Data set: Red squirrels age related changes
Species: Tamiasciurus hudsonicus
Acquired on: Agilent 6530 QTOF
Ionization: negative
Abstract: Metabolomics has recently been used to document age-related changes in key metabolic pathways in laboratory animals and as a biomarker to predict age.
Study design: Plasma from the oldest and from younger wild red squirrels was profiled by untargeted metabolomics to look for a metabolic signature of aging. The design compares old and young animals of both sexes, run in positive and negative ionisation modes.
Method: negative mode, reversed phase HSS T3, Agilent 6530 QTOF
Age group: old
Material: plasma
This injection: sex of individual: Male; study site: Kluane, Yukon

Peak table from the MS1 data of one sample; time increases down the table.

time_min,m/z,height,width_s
0.92,116.035,5.5e3,7
0.92,384.917,2.0e3,3
0.92,435.120,1.8e3,8
0.92,335.006,1.7e3,5
0.92,57.036,1.6e3,6
0.93,335.105,2.7e3,5
0.93,389.085,1.8e3,4
0.93,435.125,1.4e3,5
0.94,195.046,2.1e3,6
0.94,347.056,1.7e3,3
0.94,68.996,1.5e3,10
0.94,185.012,1.5e3,4
0.94,444.023,1.4e3,3
0.94,343.044,1.3e3,5
0.95,346.057,8.3e3,4
0.95,169.018,5.6e3,11
0.95,190.072,5.4e3,2
0.95,283.052,1.7e3,5
0.95,282.046,1.5e3,7
0.95,260.996,1.4e3,4
0.95,411.078,1.4e3,7
0.96,177.040,2.9e3,6
0.96,424.135,1.9e3,4
0.96,181.064,1.6e3,6
0.96,432.127,1.5e3,4
0.96,402.115,1.5e3,2
0.96,350.043,1.3e3,6
0.96,189.983,1.3e3,5
0.97,160.062,7.8e3,8
0.97,137.035,3.8e3,10
0.97,163.060,3.3e3,6
0.97,404.101,1.9e3,6
0.97,412.037,1.5e3,7
0.97,287.044,1.5e3,7
0.97,171.017,2.7e3,6
0.97,369.092,2.1e3,4
0.98,159.031,6.1e3,5
0.98,202.045,5.9e3,6
0.98,292.082,2.9e3,14
0.98,323.007,2.3e3,6
0.98,136.031,2.1e3,8
0.98,221.016,1.7e3,4
0.98,238.035,1.5e3,6
0.99,174.041,7.3e3,5
0.99,444.998,3.7e3,5
0.99,231.966,3.0e3,4
0.99,203.027,2.9e3,5
0.99,247.035,2.4e3,4
0.99,270.971,2.2e3,4
0.99,359.060,1.8e3,4
0.99,260.055,1.3e3,7
1.00,320.996,4.5e3,4
1.00,263.034,2.6e3,8
1.00,234.951,1.7e3,4
1.00,232.973,1.5e3,9
1.01,136.993,6.6e3,3
1.01,129.024,3.9e3,10
1.01,71.015,2.9e3,4
1.01,254.975,2.0e3,7
1.01,314.967,1.7e3,9
1.01,342.972,1.4e3,7
1.01,88.988,1.3e3,9
1.02,137.031,3.4e3,2
1.02,328.959,2.9e3,4
1.02,286.971,2.0e3,3
1.02,245.061,1.6e3,9
1.02,335.048,1.5e3,4
1.02,264.988,3.9e3,4
1.02,247.032,2.7e3,2
1.02,252.994,1.8e3,7
1.02,62.992,1.7e3,5
1.02,379.084,1.3e3,3
1.03,333.961,1.5e3,4
1.04,270.965,3.3e3,4
1.04,325.020,2.3e3,3
1.04,357.103,1.9e3,10
1.04,427.011,1.6e3,5
1.04,266.931,1.3e3,3
1.05,248.981,6.0e3,3
1.05,332.951,4.9e3,5
1.05,405.030,4.8e3,4
1.05,430.920,2.7e3,4
1.05,354.933,1.5e3,5
1.05,427.016,1.4e3,5
1.06,250.977,2.2e3,3
1.06,524.978,1.5e3,3
1.06,289.986,1.3e3,4
1.07,133.013,1.4e3,13
1.07,157.013,8.3e3,12
1.07,336.858,1.9e3,12
1.08,215.886,2.3e3,16
1.08,210.973,1.6e3,6
1.08,203.021,1.4e3,5
1.08,165.038,1.4e3,14
1.09,247.042,1.5e3,4
1.09,145.058,1.5e3,5
1.10,118.942,3.6e3,5
1.10,194.929,3.2e3,11
1.10,280.041,2.4e3,4
1.10,270.971,2.4e3,7
